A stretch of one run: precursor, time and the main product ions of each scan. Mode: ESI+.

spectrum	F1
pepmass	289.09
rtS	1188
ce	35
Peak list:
126.9649 [11]
136.9848 [3]
144.8863 [10]
152.9498 [2]
162.9316 [3]
169.0472 [3]
175.0089 [2]
183.0672 [4]
195.0258 [3]
199.0700 [8]
201.0620 [6]
206.9816 [4]
208.0777 [11]
210.9127 [2]
216.9608 [2]
223.1093 [4]
229.1165 [8]
235.1007 [4]
241.1227 [8]
243.1280 [19]
245.0585 [4]
253.0435 [29]
261.1869 [8]
271.1106 [100]
272.1838 [2]
279.9991 [33]

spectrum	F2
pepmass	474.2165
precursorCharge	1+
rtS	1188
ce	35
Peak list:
162.8328 [40]
164.0455 [7]
270.9892 [9]
272.0399 [6]
288.8719 [7]
290.0958 [24]
294.2781 [19]
295.0808 [26]
307.2891 [15]
311.0305 [6]
311.8337 [18]
312.8440 [50]
324.9025 [100]
325.9446 [70]
341.3708 [4]
342.8658 [49]
343.9900 [65]
351.8249 [15]
416.8727 [8]
419.9227 [6]
428.9787 [4]
439.3213 [10]
456.8185 [15]
457.5033 [4]
465.8875 [7]

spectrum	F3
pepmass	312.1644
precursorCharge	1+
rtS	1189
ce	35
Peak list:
132.0230 [100]
195.1535 [5]
197.0204 [6]
228.0451 [2]
270.7798 [4]
276.2216 [2]
280.2249 [3]
283.2607 [3]
294.0315 [21]
295.1701 [4]

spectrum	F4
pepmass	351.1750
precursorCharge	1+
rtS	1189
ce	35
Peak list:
131.9679 [6]
202.1401 [2]
220.0013 [100]
315.2461 [4]
333.0794 [6]

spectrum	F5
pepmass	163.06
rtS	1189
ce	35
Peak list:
96.9396 [5]
98.9036 [2]
107.0067 [3]
114.9051 [7]
116.9272 [100]
126.9159 [11]
134.8366 [35]
144.9544 [100]

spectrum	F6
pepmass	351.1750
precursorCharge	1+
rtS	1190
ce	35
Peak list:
131.9945 [3]
202.0823 [4]
220.0564 [100]
333.2911 [3]
342.4107 [6]

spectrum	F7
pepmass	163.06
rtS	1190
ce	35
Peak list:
84.8967 [2]
97.0157 [7]
98.9181 [4]
102.8867 [6]
114.8528 [10]
116.9592 [93]
126.9320 [13]
134.9331 [36]
144.8354 [100]

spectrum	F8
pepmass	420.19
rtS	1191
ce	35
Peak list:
126.9088 [98]
131.9886 [32]
159.8625 [4]
271.0959 [19]
275.2466 [2]
276.0554 [5]
288.1806 [29]
288.9322 [100]
298.1621 [2]
347.2279 [9]
348.2250 [9]
354.0465 [2]
357.2974 [5]
374.1986 [2]
378.2076 [2]
384.0021 [11]
391.1944 [3]
402.1542 [27]
403.1343 [3]

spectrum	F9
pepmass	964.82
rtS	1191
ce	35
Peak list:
604.0257 [100]
880.4905 [52]
910.7851 [94]
946.1385 [27]
947.0342 [22]

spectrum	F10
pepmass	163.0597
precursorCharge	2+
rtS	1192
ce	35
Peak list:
84.9301 [4]
96.9386 [9]
102.8819 [7]
114.8890 [12]
116.8703 [91]
126.9028 [10]
134.8954 [39]
144.3489 [14]
144.9978 [100]

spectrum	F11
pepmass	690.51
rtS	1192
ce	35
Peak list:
540.3745 [52]
631.8806 [41]
646.0487 [63]
671.9022 [100]
674.7149 [32]

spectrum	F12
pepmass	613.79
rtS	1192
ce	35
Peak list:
288.6837 [19]
319.9673 [14]
361.8913 [14]
380.3416 [14]
428.3794 [20]
433.1422 [44]
438.1683 [8]
450.3337 [7]
452.1339 [100]
482.4005 [28]
505.1228 [18]
525.8429 [33]
575.2411 [26]
577.2051 [19]

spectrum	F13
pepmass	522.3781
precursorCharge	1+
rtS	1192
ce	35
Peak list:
259.9195 [47]
348.4289 [38]
390.9023 [100]
397.3806 [68]

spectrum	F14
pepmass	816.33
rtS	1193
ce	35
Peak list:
476.4488 [32]
592.4394 [17]
604.9910 [24]
702.0765 [100]
738.7758 [30]
798.7685 [71]

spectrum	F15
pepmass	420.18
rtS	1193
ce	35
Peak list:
126.9518 [100]
131.9567 [34]
271.0574 [29]
287.3322 [24]
288.2274 [36]
288.9290 [88]
298.8014 [9]
300.1713 [5]
303.0054 [6]
309.2084 [5]
349.6913 [7]
374.3478 [7]
383.8335 [7]
402.2909 [35]

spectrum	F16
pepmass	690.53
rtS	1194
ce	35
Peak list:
246.2913 [5]
271.3208 [14]
332.3641 [7]
348.0953 [16]
379.0681 [9]
392.4417 [19]
397.1533 [15]
427.3568 [14]
441.2033 [21]
443.2152 [8]
475.2711 [6]
500.9115 [38]
512.3508 [6]
513.5931 [17]
514.9336 [9]
553.6165 [5]
654.3837 [5]
666.2650 [78]
672.8741 [100]
674.4619 [8]
681.0019 [68]

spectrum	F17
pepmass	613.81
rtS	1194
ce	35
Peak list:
253.0451 [8]
290.2787 [8]
307.9170 [6]
342.9409 [17]
355.1543 [13]
357.1423 [11]
374.3490 [11]
380.6680 [12]
391.8928 [26]
433.0671 [55]
433.7114 [11]
441.8518 [13]
451.0588 [81]
513.8233 [31]
523.1461 [48]
532.1588 [30]
553.0626 [14]
570.8003 [46]
595.2418 [100]
596.6092 [22]

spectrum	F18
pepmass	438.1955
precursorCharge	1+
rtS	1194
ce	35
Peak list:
132.0778 [95]
133.1136 [15]
145.1249 [6]
166.1891 [4]
248.2321 [8]
267.1153 [11]
277.2159 [20]
285.7662 [8]
289.0349 [9]
290.0261 [20]
307.0074 [29]
307.8601 [57]
318.7846 [11]
322.3542 [3]
323.1820 [4]
348.3842 [3]
392.2183 [13]
401.3334 [8]
421.2037 [100]
422.4962 [3]

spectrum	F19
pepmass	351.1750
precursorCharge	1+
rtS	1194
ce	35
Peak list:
132.1442 [6]
201.9354 [4]
220.0551 [73]
221.1476 [100]
232.1044 [2]
252.2306 [4]
261.7961 [6]
265.1539 [3]
270.9360 [2]
286.0641 [3]
303.8665 [5]
311.8091 [7]
314.9509 [2]
316.1343 [13]
317.3826 [4]
322.2451 [4]
333.9278 [73]
345.7584 [3]

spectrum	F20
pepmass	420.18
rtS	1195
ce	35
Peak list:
126.9695 [100]
131.9330 [20]
271.1159 [24]
287.7855 [31]
289.0078 [91]
402.3037 [25]

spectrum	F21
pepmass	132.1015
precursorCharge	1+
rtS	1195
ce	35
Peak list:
85.9251 [100]

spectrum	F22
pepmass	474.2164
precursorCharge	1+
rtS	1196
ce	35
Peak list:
146.1369 [6]
164.0115 [17]
164.9779 [12]
180.7900 [8]
198.9911 [6]
294.0026 [20]
294.8950 [12]
295.9080 [17]
310.8979 [7]
311.9913 [31]
313.0570 [10]
314.0384 [30]
324.6609 [42]
325.6942 [91]
326.9099 [100]
344.0038 [24]
345.2181 [43]
373.8107 [8]
378.1258 [6]
409.4198 [13]
423.0860 [5]
440.0362 [5]
442.2204 [8]
457.1103 [14]
458.0544 [62]
464.8703 [9]
466.5095 [43]
467.7085 [24]

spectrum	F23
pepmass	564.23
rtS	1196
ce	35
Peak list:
270.9711 [100]
432.8560 [50]
455.5005 [4]
545.5652 [3]
554.6182 [13]

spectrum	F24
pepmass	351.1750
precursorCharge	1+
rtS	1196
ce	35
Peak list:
132.0690 [7]
220.0352 [61]
221.0412 [64]
233.9146 [4]
241.1259 [2]
246.1543 [3]
254.2070 [2]
262.0090 [9]
266.0152 [2]
271.2896 [8]
274.1648 [5]
278.2680 [2]
292.2071 [3]
304.0082 [13]
306.1932 [10]
307.1372 [2]
311.1774 [4]
316.0042 [42]
324.1531 [7]
334.0378 [100]
343.2131 [10]
345.0406 [4]

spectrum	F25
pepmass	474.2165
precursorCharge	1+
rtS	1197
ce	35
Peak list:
144.9775 [5]
162.8749 [26]
258.8464 [6]
270.8271 [3]
288.8637 [15]
294.0616 [24]
306.7629 [7]
311.3865 [8]
312.0263 [33]
324.8404 [100]
343.0066 [48]
455.7102 [10]
456.3797 [7]
465.2395 [3]

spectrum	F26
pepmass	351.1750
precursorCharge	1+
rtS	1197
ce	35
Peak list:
131.9595 [9]
171.8479 [3]
202.0674 [2]
203.0204 [3]
219.0957 [2]
220.0773 [86]
221.0813 [100]
233.9291 [11]
257.7667 [2]
261.9706 [8]
286.1350 [3]
292.0821 [16]
316.0402 [18]
334.0932 [71]
338.7347 [12]
341.6607 [3]
342.7543 [4]

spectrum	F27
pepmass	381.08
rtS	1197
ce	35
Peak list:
201.0241 [3]
219.0948 [7]
249.0708 [100]
281.2095 [2]
284.2762 [3]
289.0150 [3]
290.0729 [3]
290.9880 [3]
321.0085 [2]
323.6852 [2]
327.2479 [2]
345.0602 [7]
350.9354 [4]
362.2955 [12]
363.0669 [33]
369.1237 [2]

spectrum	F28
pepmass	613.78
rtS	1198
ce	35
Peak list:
276.2513 [19]
434.1558 [93]
442.0531 [100]
555.6901 [34]
559.5327 [43]
577.9748 [52]
595.3441 [33]

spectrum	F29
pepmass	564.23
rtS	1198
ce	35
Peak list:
205.0152 [3]
235.1969 [3]
252.8171 [8]
270.9315 [100]
288.1470 [3]
313.2434 [2]
432.2083 [7]
432.9855 [28]
501.4482 [3]
545.5732 [4]
546.2752 [3]
548.2971 [8]
554.9890 [5]

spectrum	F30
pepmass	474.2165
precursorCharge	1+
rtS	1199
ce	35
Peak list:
144.9008 [9]
162.9069 [40]
270.8823 [10]
288.8796 [11]
293.9346 [29]
306.2274 [3]
306.8647 [9]
311.8056 [56]
325.0096 [100]
342.8795 [42]
419.3699 [3]
424.7476 [4]
456.1547 [17]

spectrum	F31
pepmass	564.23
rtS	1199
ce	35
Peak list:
270.9651 [100]
287.8035 [6]
344.9038 [7]
387.9403 [9]
415.2946 [4]
432.8791 [55]
555.5120 [9]

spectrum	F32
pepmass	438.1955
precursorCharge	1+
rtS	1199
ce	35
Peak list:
126.8633 [11]
131.9982 [67]
133.0552 [45]
145.9664 [6]
147.0607 [8]
163.9527 [5]
246.8969 [5]
254.2440 [11]
271.9701 [5]
277.2280 [13]
288.8374 [14]
294.3018 [3]
306.8579 [44]
308.2018 [24]
318.7800 [3]
331.2962 [7]
358.2330 [5]
367.2970 [29]
373.2124 [5]
377.1926 [6]
391.1753 [3]
395.2859 [6]
409.4539 [6]
419.0506 [3]
420.9966 [100]
423.2054 [22]
426.7065 [16]
430.2506 [9]

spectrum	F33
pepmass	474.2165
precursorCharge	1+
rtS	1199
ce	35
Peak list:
145.0223 [23]
164.0527 [9]
249.0029 [11]
288.8521 [10]
289.8762 [21]
290.9734 [39]
293.3592 [9]
295.1223 [16]
296.1136 [15]
298.2366 [10]
307.7923 [17]
311.7430 [18]
312.9809 [32]
314.0505 [51]
314.8147 [8]
324.8800 [58]
327.3897 [84]
342.7622 [10]
344.8737 [81]
378.0726 [7]
386.2032 [8]
429.8291 [8]
448.8701 [17]
458.1333 [100]
458.7719 [16]
459.5485 [13]
464.6861 [57]
467.6759 [67]

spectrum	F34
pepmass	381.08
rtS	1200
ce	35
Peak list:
123.8774 [3]
131.9924 [10]
172.9055 [3]
200.9975 [4]
219.1262 [3]
249.0812 [100]
250.2377 [10]
279.2440 [3]
283.9902 [8]
287.1515 [3]
291.1609 [3]
309.0603 [5]
320.8483 [12]
325.2935 [2]
334.1147 [3]
334.7398 [4]
339.2674 [2]
345.0114 [7]
353.3875 [4]
362.3296 [7]
363.1079 [61]
371.9046 [12]
372.9072 [5]

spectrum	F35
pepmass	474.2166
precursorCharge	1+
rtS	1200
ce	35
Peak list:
144.9345 [4]
162.9645 [33]
180.7997 [2]
258.8360 [4]
271.0396 [4]
288.9722 [16]
294.0465 [24]
306.3321 [4]
306.9503 [7]
311.2581 [3]
311.9530 [49]
324.3724 [21]
325.0329 [100]
342.4067 [15]
343.0889 [55]
456.2489 [17]

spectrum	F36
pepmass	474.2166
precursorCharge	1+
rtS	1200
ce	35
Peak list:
162.9353 [25]
186.1081 [14]
278.3137 [20]
292.1060 [34]
294.1257 [67]
295.8596 [100]
306.0629 [52]
314.0490 [58]
324.8175 [32]
325.8036 [41]
326.7460 [59]
342.6502 [26]
343.7603 [47]
345.1859 [39]
355.9511 [12]
378.0452 [33]
380.2072 [10]
394.9571 [8]
415.0602 [82]
439.5028 [44]
446.2773 [15]
458.1422 [17]
464.0734 [53]

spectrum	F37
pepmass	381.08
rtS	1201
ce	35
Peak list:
132.1331 [33]
249.1425 [100]
250.2851 [7]
252.2274 [7]
255.2025 [19]
264.1102 [19]
277.1305 [21]
289.9626 [13]
291.0636 [6]
302.8235 [8]
308.3681 [5]
335.0816 [9]
345.2147 [5]
354.2741 [14]
362.9245 [28]
371.8578 [7]

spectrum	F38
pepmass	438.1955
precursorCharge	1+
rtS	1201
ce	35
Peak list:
127.0009 [30]
131.9754 [100]
132.9627 [32]
144.9527 [27]
146.0674 [6]
181.2204 [3]
210.7678 [11]
216.2022 [4]
263.1882 [3]
285.0074 [10]
290.3423 [7]
296.2520 [22]
306.9755 [42]
307.9273 [83]
321.0794 [13]
323.0457 [5]
344.1042 [13]
349.0778 [18]
367.1487 [10]
375.0625 [8]
384.0482 [6]
390.2181 [6]
403.2698 [8]
421.0669 [91]
422.4345 [9]
426.4008 [35]
429.3139 [3]
430.4777 [45]

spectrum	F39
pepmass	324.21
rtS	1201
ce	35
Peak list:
212.0785 [2]
268.2264 [100]
306.0977 [2]

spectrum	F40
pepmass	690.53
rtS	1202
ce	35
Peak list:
344.1956 [15]
348.1229 [19]
397.0366 [18]
429.2416 [6]
446.3108 [32]
463.9169 [14]
475.8966 [12]
494.4221 [9]
514.3459 [40]
528.1822 [7]
540.7095 [5]
558.3361 [28]
559.5934 [24]
564.1533 [18]
591.7944 [6]
611.5015 [8]
653.8513 [12]
658.1236 [5]
671.9800 [100]
672.8353 [37]
677.0658 [54]
678.2722 [31]
682.1370 [8]

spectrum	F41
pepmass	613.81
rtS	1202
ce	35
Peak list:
206.9013 [9]
226.0215 [18]
326.2602 [12]
346.1797 [14]
350.3608 [52]
383.4252 [14]
385.3293 [9]
391.9827 [19]
395.1226 [34]
414.0786 [11]
433.2095 [35]
434.0886 [56]
436.7538 [14]
443.1580 [62]
451.9167 [15]
506.1460 [21]
523.2099 [25]
524.2276 [20]
555.7714 [8]
559.0435 [34]
595.6691 [48]
596.2892 [20]
601.6026 [100]
604.1647 [6]

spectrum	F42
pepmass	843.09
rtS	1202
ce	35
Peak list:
591.4389 [96]
609.1784 [24]
626.0146 [44]
660.4293 [40]
661.2538 [47]
687.4659 [19]
714.7776 [71]
778.5940 [100]
806.7416 [74]

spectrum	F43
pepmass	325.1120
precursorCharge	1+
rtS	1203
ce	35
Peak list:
134.9911 [2]
163.1413 [3]
163.8682 [2]
195.2232 [7]
215.0666 [6]
216.9903 [2]
217.8923 [5]
235.8268 [4]
254.1255 [4]
259.7295 [4]
268.1697 [29]
269.1764 [100]
270.1210 [5]
272.1093 [3]
283.9103 [3]
289.8058 [38]
298.1884 [3]
308.2328 [22]
313.0658 [3]

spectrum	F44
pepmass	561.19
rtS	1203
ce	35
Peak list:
214.8646 [3]
230.1465 [4]
279.0977 [6]
302.7485 [5]
306.0757 [6]
325.3781 [16]
340.1249 [13]
344.3693 [5]
380.4467 [12]
381.2336 [17]
385.1896 [88]
398.3882 [16]
399.2145 [20]
440.4217 [5]
441.2435 [6]
471.2621 [5]
492.4077 [7]
500.1827 [18]
505.3129 [5]
506.4437 [5]
511.9861 [8]
527.5158 [11]
542.2797 [100]
543.3016 [45]

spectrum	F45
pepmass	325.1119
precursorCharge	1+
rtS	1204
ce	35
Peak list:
162.9329 [4]
209.9780 [3]
212.1580 [6]
258.3221 [2]
259.0302 [2]
268.1311 [100]
269.1658 [20]
270.9940 [6]
289.0709 [20]
306.9743 [8]

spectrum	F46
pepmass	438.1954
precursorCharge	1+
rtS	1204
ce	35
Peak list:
126.9660 [12]
132.0823 [69]
144.9651 [22]
163.0261 [4]
180.9371 [3]
270.9367 [7]
288.3363 [8]
289.0545 [7]
306.3429 [18]
307.0797 [100]
318.3387 [2]
393.9364 [3]
402.1373 [4]
406.1149 [3]
420.1009 [20]
420.8804 [3]

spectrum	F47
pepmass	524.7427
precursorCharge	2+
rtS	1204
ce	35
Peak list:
467.4484 [3]
476.0013 [100]

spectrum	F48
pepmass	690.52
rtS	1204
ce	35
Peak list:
262.0685 [50]
323.0931 [33]
348.1326 [24]
356.2915 [18]
420.8766 [18]
429.9150 [32]
558.1185 [33]
559.1041 [100]
654.2764 [48]
671.6697 [75]

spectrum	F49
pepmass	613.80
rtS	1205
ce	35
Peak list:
237.1212 [11]
284.8708 [10]
336.8238 [26]
383.1000 [14]
396.9877 [35]
398.3400 [11]
420.7523 [18]
433.9938 [56]
442.2187 [100]
452.2040 [22]
523.8549 [28]
596.1475 [37]

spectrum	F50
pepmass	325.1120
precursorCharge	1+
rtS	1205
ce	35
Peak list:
127.0379 [3]
144.8582 [4]
162.7995 [5]
210.0924 [4]
216.9332 [2]
222.7856 [4]
229.1010 [2]
241.0236 [2]
246.9714 [4]
252.8466 [7]
258.8288 [11]
268.1461 [100]
269.2393 [28]
271.1297 [13]
288.8484 [55]
297.0220 [3]
306.9534 [17]

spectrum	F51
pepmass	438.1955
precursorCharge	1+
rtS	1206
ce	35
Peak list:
127.1343 [9]
132.0037 [29]
144.9383 [47]
187.1317 [11]
267.1723 [5]
289.1448 [20]
298.8524 [8]
307.1232 [100]
420.1709 [12]

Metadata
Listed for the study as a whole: food metagenome, blank sample
MS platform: LTQ-FT (Thermo Fisher Scientific)
This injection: food: Lactic acid bacteria beverages; organism: food metagenome
Dataset: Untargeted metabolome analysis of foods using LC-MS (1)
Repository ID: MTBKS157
